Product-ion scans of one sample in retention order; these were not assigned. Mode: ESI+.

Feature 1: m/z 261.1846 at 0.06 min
{"data": [[116.0541, 10], [149.0248, 13], [155.0706, 40], [161.1361, 4], [163.1142, 5], [173.0833, 18], [205.1252, 6], [225.0467, 5], [227.0244, 6], [239.0984, 9], [258.0458, 5], [261.1850, 100]]}

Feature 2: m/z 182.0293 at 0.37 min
{"data": [[80.9457, 2], [84.9602, 11], [90.9482, 6], [101.9502, 3], [102.9707, 3], [113.9639, 67], [116.9664, 15], [119.0494, 4], [119.9606, 3], [122.0603, 2], [123.0443, 7], [123.0919, 2], [130.9819, 17], [131.9537, 2], [131.9742, 37], [136.0757, 16], [136.9310, 2], [137.9710, 4], [141.9586, 12], [144.9975, 14], [147.0439, 3], [154.9415, 9], [156.9974, 6], [158.0168, 4], [158.9346, 4], [159.0131, 100], [159.9691, 19], [160.0137, 11], [161.0092, 4], [165.0544, 6], [165.0663, 4], [172.9522, 38], [175.0080, 2], [176.9450, 22], [176.9740, 2], [178.9361, 2]]}

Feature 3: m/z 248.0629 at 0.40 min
{"data": [[84.9603, 34], [86.0924, 3], [86.0979, 13], [98.9854, 3], [114.0930, 5], [118.0865, 92], [132.1039, 3], [133.0188, 4], [142.9895, 3], [146.9627, 4], [151.0292, 4], [163.0295, 5], [172.9541, 5], [177.0446, 3], [192.9128, 6], [194.9546, 5], [206.9554, 5], [208.9558, 4], [210.9241, 5], [210.9507, 10], [220.9082, 4], [222.0580, 3], [224.9304, 14], [224.9434, 6], [224.9675, 100], [225.9689, 13], [226.9626, 6], [238.9187, 3], [239.0470, 3], [242.9087, 3], [248.0659, 14]]}

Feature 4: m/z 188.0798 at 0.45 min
{"data": [[84.0818, 2], [84.9611, 8], [85.0298, 6], [86.0980, 9], [88.0222, 17], [90.9491, 2], [98.9768, 6], [99.0452, 6], [100.0772, 28], [109.0656, 2], [113.0359, 2], [114.0929, 7], [115.0403, 2], [116.9874, 8], [118.0873, 3], [121.9669, 3], [121.9747, 4], [126.9569, 4], [128.0723, 7], [128.9518, 2], [131.9753, 2], [134.9984, 9], [144.9677, 7], [145.0518, 2], [145.0779, 8], [149.0729, 6], [161.0138, 3], [161.0850, 2], [163.9412, 2], [164.9631, 8], [169.0998, 2], [170.1190, 2], [171.0577, 100], [172.0599, 14], [179.0250, 4], [188.0838, 68]]}

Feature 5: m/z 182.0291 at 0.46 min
{"data": [[80.9456, 2], [90.9481, 4], [91.0549, 1], [108.9585, 1], [113.9639, 51], [116.9664, 15], [117.9662, 1], [119.0493, 3], [122.0603, 2], [123.0442, 6], [123.0919, 2], [130.9819, 17], [131.9537, 2], [131.9742, 27], [136.0757, 15], [137.0795, 2], [141.9585, 9], [144.9608, 1], [144.9974, 13], [145.9975, 1], [147.0441, 3], [154.9816, 2], [155.9746, 2], [156.9975, 6], [158.0168, 4], [159.0131, 100], [159.9691, 15], [160.0134, 12], [161.0092, 4], [165.0544, 6], [175.0080, 3], [176.9752, 1]]}

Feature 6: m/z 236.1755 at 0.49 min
{"data": [[84.9610, 6], [88.0762, 100], [89.0802, 4], [102.9717, 2], [124.0757, 1], [133.0768, 1], [148.0885, 2], [149.0711, 42], [149.1094, 4], [150.0762, 2], [150.1039, 2], [155.0723, 7], [163.0296, 2], [169.9336, 2], [172.9540, 2], [176.0818, 24], [179.1080, 2], [183.9122, 13], [185.9293, 2], [192.0795, 2], [192.1157, 3], [193.1096, 9], [195.9143, 1], [201.9258, 14], [203.9384, 10], [207.1365, 81], [208.1400, 10], [212.9474, 1], [213.9226, 48], [214.0892, 2], [214.9275, 1], [219.9370, 6], [231.9328, 9], [236.1755, 49]]}

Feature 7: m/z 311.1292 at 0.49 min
{"data": [[76.9460, 1], [136.0771, 2], [205.0395, 35], [206.0448, 3], [207.0384, 12], [250.0359, 2], [311.1289, 100]]}

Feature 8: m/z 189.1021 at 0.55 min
{"data": [[84.9613, 2], [85.0298, 2], [87.0456, 3], [88.9699, 1], [103.0423, 6], [105.9367, 3], [105.9648, 8], [113.9652, 2], [116.9665, 4], [121.9673, 1], [123.9470, 2], [125.9627, 1], [128.9529, 11], [139.9843, 6], [144.1407, 2], [145.0783, 14], [146.9636, 9], [147.0334, 1], [148.9790, 1], [149.0731, 2], [149.9433, 1], [149.9638, 1], [161.0861, 16], [162.0917, 5], [163.0308, 3], [166.9448, 1], [166.9836, 1], [167.9534, 1], [167.9649, 2], [167.9798, 14], [171.0580, 16], [172.0592, 4], [178.9371, 1], [178.9516, 3], [181.0410, 2], [189.1055, 100]]}

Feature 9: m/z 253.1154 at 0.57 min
{"data": [[81.0710, 2], [84.9609, 4], [85.1025, 2], [87.0455, 1], [89.0603, 15], [95.0869, 2], [100.0768, 2], [103.0402, 4], [103.0768, 8], [106.0877, 2], [107.0720, 8], [123.0922, 2], [133.0870, 2], [147.1035, 2], [149.0710, 59], [167.0834, 3], [172.9544, 2], [175.0884, 2], [179.1206, 2], [191.0835, 3], [192.0766, 35], [193.1002, 23], [197.1190, 6], [201.9236, 2], [208.9892, 2], [209.1032, 21], [210.1403, 8], [211.1469, 2], [213.9263, 18], [219.1164, 2], [229.9308, 2], [231.9353, 3], [235.1458, 3], [236.9418, 2], [237.1257, 2], [253.1158, 100]]}

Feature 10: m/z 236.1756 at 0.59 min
{"data": [[84.9611, 4], [88.0406, 5], [88.0762, 37], [120.0828, 1], [148.0887, 5], [149.0730, 17], [149.1086, 2], [151.0871, 3], [155.0723, 4], [155.9780, 1], [163.0301, 4], [169.9351, 4], [172.0593, 1], [177.0560, 2], [178.0996, 1], [179.1082, 1], [183.9121, 11], [185.9301, 2], [192.1154, 2], [193.0987, 2], [201.9228, 16], [202.9244, 2], [203.9385, 10], [207.1366, 100], [208.1397, 17], [212.9458, 1], [213.9225, 58], [214.0885, 1], [214.9241, 3], [218.1319, 2], [219.9365, 9], [231.9332, 10], [236.1754, 66]]}

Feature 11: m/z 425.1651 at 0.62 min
{"data": [[167.0574, 1], [200.0447, 1], [214.0617, 4], [217.0695, 46], [218.0759, 4], [231.0639, 5], [231.0851, 100], [232.0879, 12]]}

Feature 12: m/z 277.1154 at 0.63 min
{"data": [[84.9611, 79], [100.0770, 8], [102.9716, 11], [149.0254, 100], [160.9608, 8], [162.8713, 8], [197.8929, 10], [208.0427, 78], [213.9251, 17], [215.9039, 16], [226.0520, 20], [233.0727, 19], [236.9434, 13], [237.9110, 14], [251.0491, 35], [251.0841, 19], [252.0332, 9], [253.8846, 32], [254.9148, 12], [255.8775, 10], [255.9187, 11], [262.0181, 65], [267.8873, 13], [272.9246, 20]]}

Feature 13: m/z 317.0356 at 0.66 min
{"data": [[216.1254, 9], [231.0288, 7], [246.0376, 15], [249.0365, 17], [264.0501, 10], [267.8848, 5], [271.0354, 49], [272.8606, 8], [289.0411, 100], [290.0470, 19], [299.0306, 8]]}

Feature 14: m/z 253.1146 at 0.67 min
{"data": [[84.9608, 2], [87.0450, 3], [89.0612, 13], [103.0404, 7], [103.0769, 5], [107.0706, 8], [123.0929, 1], [133.0872, 2], [141.0558, 1], [148.0644, 1], [149.0710, 56], [175.0522, 4], [175.0886, 1], [183.9143, 1], [192.0767, 100], [193.0815, 5], [193.1001, 23], [195.1410, 2], [197.1189, 1], [201.9235, 1], [208.9853, 1], [209.1034, 56], [210.0896, 2], [210.1082, 4], [210.1395, 2], [211.1461, 1], [213.9262, 10], [230.9119, 1], [231.9362, 2], [236.9399, 1], [237.0580, 1], [251.1307, 1], [253.1159, 66]]}

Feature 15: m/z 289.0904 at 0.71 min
{"data": [[84.9611, 9], [86.0979, 30], [183.2003, 2], [195.1395, 2], [198.9663, 3], [237.9116, 3], [248.9019, 3], [265.8995, 7], [266.9140, 2], [267.8881, 12], [271.1623, 2], [285.8985, 3], [289.0896, 100]]}

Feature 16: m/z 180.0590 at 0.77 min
{"data": [[84.9609, 1], [94.0663, 1], [111.9699, 16], [115.9713, 1], [116.9664, 10], [121.0660, 3], [128.9882, 4], [129.9802, 6], [129.9877, 3], [130.9819, 28], [135.0822, 1], [136.0773, 3], [137.0731, 2], [138.0677, 1], [139.1247, 3], [139.9654, 3], [139.9841, 4], [140.1087, 3], [140.9675, 3], [142.0411, 2], [145.9704, 1], [147.0803, 1], [150.0268, 1], [156.9833, 3], [157.9503, 4], [157.9756, 3], [157.9831, 3], [158.9767, 30], [159.0150, 3], [163.0524, 6], [163.0884, 1], [165.0355, 5], [165.0565, 1], [174.9848, 21], [176.9811, 10], [180.0589, 100]]}

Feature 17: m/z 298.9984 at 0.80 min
{"data": [[110.8704, 4], [122.9992, 5], [125.8972, 5], [133.0871, 6], [149.0723, 5], [203.0263, 5], [214.0614, 11], [221.0376, 6], [238.0266, 47], [241.1263, 5], [245.9988, 7], [252.0089, 9], [254.9736, 10], [263.0224, 100], [264.0098, 24], [280.0283, 8], [281.0337, 36], [281.9769, 30], [283.9736, 8], [295.0174, 23], [298.9987, 97]]}

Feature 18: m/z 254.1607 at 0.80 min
{"data": [[81.0709, 1], [83.0865, 1], [84.9611, 3], [89.0611, 5], [107.0715, 1], [107.0866, 1], [124.0766, 1], [149.0708, 12], [175.0526, 4], [175.0897, 1], [183.9139, 2], [192.0768, 100], [193.0827, 12], [193.0997, 5], [195.1407, 1], [197.0311, 1], [209.1032, 61], [210.0898, 2], [210.1097, 8], [211.0465, 1], [213.9225, 12], [231.9360, 3], [232.9288, 2], [236.9411, 2], [239.1520, 1], [250.9406, 1]]}

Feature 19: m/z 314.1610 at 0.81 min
{"data": [[77.9641, 2], [106.0664, 3], [123.0934, 100], [124.0966, 4], [129.0546, 2], [149.0611, 12], [149.0730, 37], [157.8350, 2], [166.1001, 11], [216.1267, 15], [271.1577, 3], [287.0470, 7], [288.0499, 10], [291.8667, 3], [297.1387, 2], [304.9885, 6], [314.1634, 7]]}

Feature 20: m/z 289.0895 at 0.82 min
{"data": [[187.0605, 12], [247.1135, 2], [251.3160, 2], [255.9213, 2], [265.8974, 3], [267.8890, 11], [285.8958, 2], [289.0896, 100]]}

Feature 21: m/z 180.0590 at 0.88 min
{"data": [[84.9609, 1], [94.0665, 1], [111.9686, 7], [116.9664, 3], [121.0665, 1], [123.0437, 1], [123.0931, 1], [124.0508, 5], [128.9869, 2], [129.9803, 3], [129.9878, 1], [130.9820, 13], [139.1248, 1], [139.9651, 2], [139.9842, 2], [140.9667, 1], [142.0630, 3], [145.9704, 1], [147.0794, 2], [149.0722, 1], [156.9837, 1], [157.9484, 3], [157.9756, 2], [157.9840, 1], [158.9768, 12], [163.0379, 1], [163.0524, 3], [164.0546, 1], [165.0356, 4], [174.9848, 10], [175.9862, 1], [176.9810, 4], [180.0589, 100]]}

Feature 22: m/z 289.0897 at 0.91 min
{"data": [[82.8701, 3], [84.9607, 3], [90.9781, 3], [124.0771, 3], [126.9864, 3], [232.1841, 3], [237.9114, 4], [248.9033, 5], [265.9024, 4], [267.8881, 15], [285.8980, 5], [289.0894, 100]]}

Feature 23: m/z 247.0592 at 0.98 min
{"data": [[84.9603, 42], [102.9716, 8], [118.0404, 6], [124.0887, 64], [136.0747, 14], [149.1379, 6], [192.9125, 11], [210.9047, 6], [210.9225, 19], [224.9273, 72], [232.0747, 8], [237.9095, 41], [247.0591, 100]]}

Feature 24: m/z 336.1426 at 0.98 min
{"data": [[79.9875, 2], [158.9090, 2], [214.0619, 9], [336.1424, 100]]}

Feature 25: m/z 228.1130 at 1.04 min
{"data": [[84.9604, 43], [85.0299, 4], [91.9240, 4], [102.9715, 8], [113.9839, 4], [120.9819, 5], [178.9508, 15], [188.0822, 16], [192.9136, 25], [200.0289, 4], [200.0429, 26], [206.8928, 5], [206.9658, 5], [208.9587, 75], [210.9213, 29], [213.0669, 16], [214.0623, 100], [215.0650, 5], [220.9083, 6]]}

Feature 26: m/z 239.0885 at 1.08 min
{"data": [[81.0709, 11], [84.9563, 9], [84.9610, 51], [88.0771, 48], [89.0612, 75], [95.0869, 14], [103.0767, 10], [133.0879, 40], [149.0716, 24], [166.9831, 8], [171.9233, 12], [175.9736, 8], [177.0674, 13], [188.9281, 11], [192.9516, 9], [193.9327, 9], [194.9435, 100], [200.9217, 43], [211.9157, 10], [211.9428, 10], [215.9147, 15], [216.0558, 16], [216.8947, 10], [217.9594, 100], [218.9322, 38], [233.9280, 9]]}

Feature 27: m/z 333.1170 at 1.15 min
{"data": [[117.9176, 3], [140.0683, 22], [171.1766, 3], [288.0128, 3], [333.1149, 100]]}

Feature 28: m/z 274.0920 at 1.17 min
{"data": [[84.9609, 7], [86.1158, 3], [100.0772, 4], [125.1088, 5], [127.0844, 3], [128.0272, 3], [188.0817, 23], [203.0241, 4], [214.0622, 46], [231.0890, 20], [232.9304, 7], [243.7405, 4], [247.0525, 20], [250.9397, 4], [257.0684, 21], [274.0910, 100]]}

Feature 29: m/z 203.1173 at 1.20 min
{"data": [[84.9611, 9], [90.9487, 2], [99.0454, 2], [102.9716, 2], [113.9645, 2], [116.1081, 1], [123.9469, 2], [125.9118, 1], [128.9525, 8], [135.9469, 2], [139.9842, 9], [146.9633, 6], [149.0250, 6], [149.0720, 2], [159.0918, 10], [163.9429, 11], [174.1054, 3], [180.9861, 2], [181.9535, 8], [185.0737, 2], [186.0763, 3], [187.0897, 10], [192.2449, 2], [194.9463, 3], [203.1209, 100]]}

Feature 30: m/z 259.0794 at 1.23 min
{"data": [[84.9611, 12], [155.0715, 6], [173.0822, 5], [197.8929, 4], [217.0316, 7], [217.9626, 3], [237.9120, 20], [255.9228, 4], [259.0830, 100]]}

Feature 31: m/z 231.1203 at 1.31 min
{"data": [[84.9611, 2], [102.9714, 1], [171.0679, 1], [174.1290, 1], [178.9510, 1], [192.9137, 2], [208.9584, 4], [210.9241, 1], [214.0589, 4], [220.9094, 1], [231.1239, 100]]}

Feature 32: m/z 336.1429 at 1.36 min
{"data": [[91.9274, 6], [144.8926, 4], [168.1599, 4], [184.1716, 5], [313.8508, 5], [328.3157, 5], [332.8093, 4], [336.1417, 100]]}

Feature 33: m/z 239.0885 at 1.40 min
{"data": [[84.9611, 28], [87.0458, 7], [89.0612, 30], [95.0866, 9], [100.0769, 13], [102.9717, 7], [103.0405, 9], [103.0768, 63], [109.1022, 10], [114.0930, 39], [125.0170, 100], [133.0872, 23], [149.0729, 8], [165.1148, 9], [167.0832, 11], [176.9346, 8], [191.0828, 7], [192.9504, 9], [193.9493, 8], [194.9435, 89], [200.9216, 30], [216.8928, 9], [217.9599, 74], [218.9319, 14], [228.9161, 9], [233.9243, 7], [234.9048, 9]]}

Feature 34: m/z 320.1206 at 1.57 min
{"data": [[129.0534, 30], [187.0604, 16], [214.0617, 84], [232.0729, 100], [233.0734, 17], [255.9195, 18], [303.0992, 65]]}

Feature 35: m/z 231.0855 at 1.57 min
{"data": [[84.9611, 13], [91.0487, 1], [102.9715, 2], [114.0939, 1], [142.9377, 1], [150.8776, 1], [155.9760, 2], [171.0670, 2], [174.1293, 2], [176.9403, 2], [188.9510, 2], [192.9137, 6], [208.9562, 10], [210.9236, 3], [212.9535, 2], [214.0619, 8], [222.9475, 2], [231.0888, 100]]}

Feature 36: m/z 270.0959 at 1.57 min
{"data": [[84.9613, 42], [103.0765, 10], [120.9824, 10], [123.0934, 100], [125.9225, 7], [149.0725, 7], [156.1747, 100], [175.0886, 11], [192.9135, 30], [193.0992, 12], [205.9018, 9], [210.9236, 17], [214.0606, 8], [220.9082, 13], [238.9191, 12], [246.8846, 10], [248.9037, 13], [254.1313, 14], [261.8931, 9], [266.9159, 37]]}

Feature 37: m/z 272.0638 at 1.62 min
{"data": [[78.0032, 1], [84.9610, 7], [90.0558, 1], [106.0664, 3], [108.0697, 6], [123.0919, 100], [124.0769, 2], [124.0955, 12], [149.0730, 7], [150.1038, 1], [156.1768, 7], [157.1812, 1], [192.9115, 4], [204.9359, 1], [210.9237, 3], [220.9081, 2], [228.0124, 1], [232.9303, 1], [238.9192, 2], [248.9017, 3], [250.9406, 2], [256.1464, 2], [272.0640, 34]]}

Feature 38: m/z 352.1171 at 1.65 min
{"data": [[114.8711, 3], [178.0378, 2], [230.1432, 3], [247.9304, 3], [352.1160, 100]]}

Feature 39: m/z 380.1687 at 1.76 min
{"data": [[91.0042, 55], [190.1887, 55], [214.0608, 100], [299.7463, 61]]}

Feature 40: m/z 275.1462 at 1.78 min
{"data": [[275.1046, 3], [275.1182, 5], [275.1462, 100]]}

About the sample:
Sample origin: Homo sapiens
Mass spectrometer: Q Exactive
Preparation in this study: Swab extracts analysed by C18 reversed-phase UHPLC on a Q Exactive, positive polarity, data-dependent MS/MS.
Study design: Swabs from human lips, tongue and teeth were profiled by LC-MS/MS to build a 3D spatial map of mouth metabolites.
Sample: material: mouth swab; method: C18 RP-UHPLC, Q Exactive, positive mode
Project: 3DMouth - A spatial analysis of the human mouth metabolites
